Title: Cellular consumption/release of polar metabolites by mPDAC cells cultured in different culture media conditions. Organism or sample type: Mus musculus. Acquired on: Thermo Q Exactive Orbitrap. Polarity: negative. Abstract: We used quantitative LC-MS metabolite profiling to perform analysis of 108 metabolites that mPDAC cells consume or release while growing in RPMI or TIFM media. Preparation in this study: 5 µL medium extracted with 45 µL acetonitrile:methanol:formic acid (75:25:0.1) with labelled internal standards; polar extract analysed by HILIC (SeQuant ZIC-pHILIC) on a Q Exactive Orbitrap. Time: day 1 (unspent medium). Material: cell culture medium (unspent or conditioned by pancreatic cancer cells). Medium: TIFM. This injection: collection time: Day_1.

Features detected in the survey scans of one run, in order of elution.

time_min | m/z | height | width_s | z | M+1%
10.39 | 136.735 | 3.4e4 | 9 | - | -
10.39 | 395.754 | 3.3e4 | 20 | - | -
10.39 | 162.539 | 3.2e4 | 16 | - | -
10.39 | 320.559 | 2.9e4 | 14 | - | -
10.39 | 86.022 | 2.9e4 | 18 | - | -
10.39 | 82.274 | 2.6e4 | 19 | - | -
10.39 | 103.898 | 2.4e4 | 20 | - | -
10.41 | 147.044 | 2.3e5 | 14 | - | -
10.41 | 152.061 | 1.3e5 | 13 | - | -
10.41 | 123.903 | 1.3e5 | 35 | - | -
10.41 | 159.478 | 1.2e5 | 26 | - | -
10.41 | 122.986 | 1.2e5 | 8 | - | -
10.41 | 131.036 | 8.9e4 | 29 | - | -
10.41 | 115.004 | 8.6e4 | 5 | - | -
10.41 | 141.277 | 7.6e4 | 11 | - | -
10.41 | 136.100 | 7.6e4 | 5 | - | -
10.41 | 205.037 | 7.0e4 | 9 | - | -
10.41 | 350.364 | 5.9e4 | 13 | - | -
10.41 | 294.401 | 5.6e4 | 21 | - | -
10.41 | 662.409 | 5.5e4 | 27 | - | -
10.41 | 168.045 | 4.9e4 | 7 | - | -
10.41 | 312.354 | 3.9e4 | 14 | - | -
10.41 | 97.521 | 3.5e4 | 29 | - | -
10.41 | 144.137 | 3.5e4 | 19 | - | -
10.41 | 411.493 | 3.3e4 | 8 | - | -
10.41 | 117.436 | 3.2e4 | 12 | - | -
10.41 | 91.031 | 3.2e4 | 25 | - | -
10.41 | 108.137 | 3.1e4 | 21 | - | -
10.41 | 205.873 | 3.1e4 | 8 | - | -
10.41 | 301.904 | 3.0e4 | 31 | - | -
10.41 | 79.106 | 3.0e4 | 29 | - | -
10.41 | 93.007 | 3.0e4 | 13 | - | -
10.41 | 86.409 | 2.9e4 | 20 | - | -
10.41 | 89.206 | 2.8e4 | 31 | - | -
10.41 | 85.185 | 2.7e4 | 13 | - | -
10.41 | 79.794 | 2.4e4 | 8 | - | -
10.42 | 168.029 | 2.2e5 | 16 | - | -
10.42 | 146.055 | 2.1e5 | 12 | - | -
10.42 | 329.115 | 1.4e5 | 8 | - | -
10.42 | 173.046 | 1.3e5 | 16 | - | -
